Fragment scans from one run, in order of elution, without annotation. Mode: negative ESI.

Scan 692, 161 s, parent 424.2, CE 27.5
    Peak m/z       I(rel)
       219.1           39
       263.2           78
       335.1           12
       336.3           10
       379.0          145
       380.0           27
       406.0          351
       407.1          999
       408.0           66

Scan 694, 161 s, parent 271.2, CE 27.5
    Peak m/z       I(rel)
        78.8           13
        83.2           13
       113.0           78
       130.9          999
       131.9           40
       157.2           13
       161.3           13
       162.1           11
       171.9           10
       182.0           42
       192.0           14
       195.1           18
       196.1          392
       197.1          140
       209.3          130
       210.1           27
       213.2           11
       226.2           35
       227.2          342
       228.2           44
       230.1           24
       232.2           18
       239.1           21
       242.3           12
       243.1           32
       252.0           34
       253.0          141
       263.7           11

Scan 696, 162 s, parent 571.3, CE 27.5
    Peak m/z       I(rel)
       409.2          415
       410.3          100
       448.2           15
       451.3          999
       452.3          208
       463.4           18
       473.3           15
       481.3          847
       482.3          188
       492.2           58
       493.3           17
       511.4          135
       512.3           29
       527.1           14
       528.3           19
       535.3           44
       536.3           28
       547.7           16
       552.1           17
       553.2          162
       554.2           40
       560.9           11

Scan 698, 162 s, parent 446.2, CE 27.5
    Peak m/z       I(rel)
       334.2           70
       335.3           15
       364.2          144
       366.1          999
       367.2          186
       401.0           14
       402.1           10
       427.9           20
       429.1           78
       430.0           14

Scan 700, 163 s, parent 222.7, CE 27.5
    Peak m/z       I(rel)
        74.0          958
        76.1           26
        79.9          999
        81.9           77
        97.1           28
       125.0           27
       136.9           17
       143.1           16
       155.6           15
       160.1           42
       163.9           18
       165.1           14
       176.2           18
       177.9          112
       179.1           88
       181.3           35
       182.7           50
       190.0           50
       192.2           11
       194.0           20
       195.0           71
       199.0           21
       204.1          111
       205.1          132
       206.1          200
       207.1           49
       215.1           52
       222.9          165

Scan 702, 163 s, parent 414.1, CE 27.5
    Peak m/z       I(rel)
       282.1           28
       338.1          352
       355.0          999
       396.1           57
       397.1           29

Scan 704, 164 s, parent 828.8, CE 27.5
    Peak m/z       I(rel)
       282.1           18
       294.2           51
       338.1          351
       355.1          127
       396.0           10
       414.0          999

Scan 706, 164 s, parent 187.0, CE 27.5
    Peak m/z       I(rel)
        79.9          284
        80.9          248
       107.0          439
       108.0           22
       125.1           15
       142.9           16
       169.0            7
       186.9          999

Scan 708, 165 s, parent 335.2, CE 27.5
    Peak m/z       I(rel)
        96.8          755
        98.1           11
       149.1          201
       150.2           52
       167.1           41
       168.3           17
       175.1           12
       193.1           11
       211.1          115
       247.2           17
       255.1          999
       256.2          174
       263.1           33
       264.1           18
       265.1           29
       273.1           38
       279.1           12
       290.1           73
       291.2          224
       292.2           68
       293.2           13
       306.5           99
       307.1          389
       308.2          119
       316.0           44
       317.0          777
       318.2          101

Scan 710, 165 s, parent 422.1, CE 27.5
    Peak m/z       I(rel)
       334.0           52
       378.1          309
       379.2           15
       405.0          999
       406.1           48

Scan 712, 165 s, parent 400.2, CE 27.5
    Peak m/z       I(rel)
       144.1           10
       146.0           18
       150.1           17
       190.0          213
       192.0          999
       207.1          400
       356.1           15
       382.6           72
       383.2          828

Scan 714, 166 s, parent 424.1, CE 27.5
    Peak m/z       I(rel)
       379.0          116
       380.1           24
       405.2           24
       406.1          458
       407.1          999
       408.2           48

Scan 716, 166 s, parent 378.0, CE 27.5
    Peak m/z       I(rel)
       215.0           11
       257.0           13
       287.2          191
       288.3           24
       317.1           51
       332.6           10
       334.1          999
       335.2           74
       359.1           20
       361.0          772
       362.1           50

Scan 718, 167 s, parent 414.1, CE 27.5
    Peak m/z       I(rel)
       282.1           35
       337.0           12
       338.1          351
       341.2           13
       355.1          999
       396.1           62
       397.1           55

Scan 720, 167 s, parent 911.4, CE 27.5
    Peak m/z       I(rel)
       823.4          114
       824.5           66
       867.4          999
       868.4          431
       886.6           10
       892.4           13
       893.4           11
       901.3           33
       902.2           19

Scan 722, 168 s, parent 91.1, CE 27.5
    Peak m/z       I(rel)
        58.9           51
        70.9           83
        88.9           31
        90.9          999

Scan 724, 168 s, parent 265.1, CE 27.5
    Peak m/z       I(rel)
       116.1           20
       149.1           44
       152.0           52
       160.0          189
       161.0           42
       172.0          106
       173.1           76
       175.1           18
       178.0          168
       179.1           82
       180.1           37
       189.1           90
       191.0          113
       192.9          999
       193.9          223
       206.0          106
       219.2           35
       220.2           30
       221.1           29
       223.0          657
       224.1           97
       231.0           89
       235.1           32
       237.1          434
       238.0           56
       247.1           28
       250.1          178
       265.2           19

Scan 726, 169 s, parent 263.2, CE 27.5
    Peak m/z       I(rel)
        98.0          999
        98.9           38
        99.8           31
       115.0           30
       115.9          620
       116.9           36
       141.9          263
       142.9           32
       163.8           25
       177.1           22
       178.1           90
       179.0           77
       185.1           24
       187.4           18
       188.0           86
       193.1           37
       206.1           24
       207.1           35
       218.2           23
       219.1          105
       219.9           17
       222.0           16
       234.5           19
       236.0           21
       244.0           63
       245.1           85
       246.4           34
       253.6           40

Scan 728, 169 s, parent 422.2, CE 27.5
    Peak m/z       I(rel)
       334.1           70
       335.1           15
       378.1          347
       379.2           57
       403.2           25
       405.0          999
       406.1          164

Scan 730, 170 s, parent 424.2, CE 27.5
    Peak m/z       I(rel)
       335.2           12
       362.3           10
       378.4           26
       379.1           64
       380.1           27
       381.2           13
       405.3           52
       406.2          414
       407.1          999
       408.1          103

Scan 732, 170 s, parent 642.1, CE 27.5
    Peak m/z       I(rel)
       229.2           45
       273.1           62
       274.1           12
       309.2           13
       370.2          200
       371.3           35
       388.2           20
       480.0           15
       496.1           52
       504.7           13
       555.5           30
       576.2           18
       576.9           25
       611.1           20
       612.1           33
       620.1           39
       621.0           55
       621.9           12
       624.3          106
       625.1           52
       633.1          999
       634.1           58

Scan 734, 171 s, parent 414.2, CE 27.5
    Peak m/z       I(rel)
       190.1           12
       282.1           24
       337.2           35
       338.1          309
       339.1           43
       341.0           13
       353.3           16
       355.1          999
       356.2           90
       369.3           23
       370.3           13
       395.6           26
       396.3           71
       397.1           87

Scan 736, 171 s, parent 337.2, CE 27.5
    Peak m/z       I(rel)
        96.9          161
       257.2          999
       258.2          124
       294.1           86
       318.1           11
       319.2           37

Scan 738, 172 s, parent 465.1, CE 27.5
    Peak m/z       I(rel)
       148.0           17
       189.9          108
       191.0           63
       192.1          113
       271.2          158
       272.0          999
       273.1          132
       385.1           13
       447.1           19

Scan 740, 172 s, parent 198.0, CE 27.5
    Peak m/z       I(rel)
        72.0           15
       180.9          999
       198.0           13

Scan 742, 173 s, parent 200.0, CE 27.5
    Peak m/z       I(rel)
        71.9           19
       181.3           25
       182.1          365
       182.9          999
       200.0           10

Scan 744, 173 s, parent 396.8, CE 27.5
    Peak m/z       I(rel)
       181.0           22
       198.1          999

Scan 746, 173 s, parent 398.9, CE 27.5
    Peak m/z       I(rel)
       181.1           22
       198.0          999
       199.0          661
       200.0          349

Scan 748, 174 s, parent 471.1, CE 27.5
    Peak m/z       I(rel)
       218.1           11
       223.1           15
       225.2           14
       392.2           21
       398.1           67
       410.3           39
       418.2           18
       435.5           13
       436.2           73
       453.3          540
       454.2          999

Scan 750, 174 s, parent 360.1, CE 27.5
    Peak m/z       I(rel)
       198.1          249
       240.0           24
       269.9          999
       282.0           21
       300.0           60
       312.1          547
       342.0           54

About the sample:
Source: Rattus norvegicus
Instrument: Thermo Q Exactive Orbitrap
Preparation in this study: Brain hemisphere flash frozen in liquid nitrogen; reversed phase ACE Excel 2 C18-PFP column (100 x 2.1 mm, 2 um); Thermo Q Exactive Orbitrap, positive and negative modes.
Material: brain tissue
Method: negative mode, reversed phase C18-PFP
Run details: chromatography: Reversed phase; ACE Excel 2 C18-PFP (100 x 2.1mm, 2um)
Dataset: Cocaine administration and withdrawal
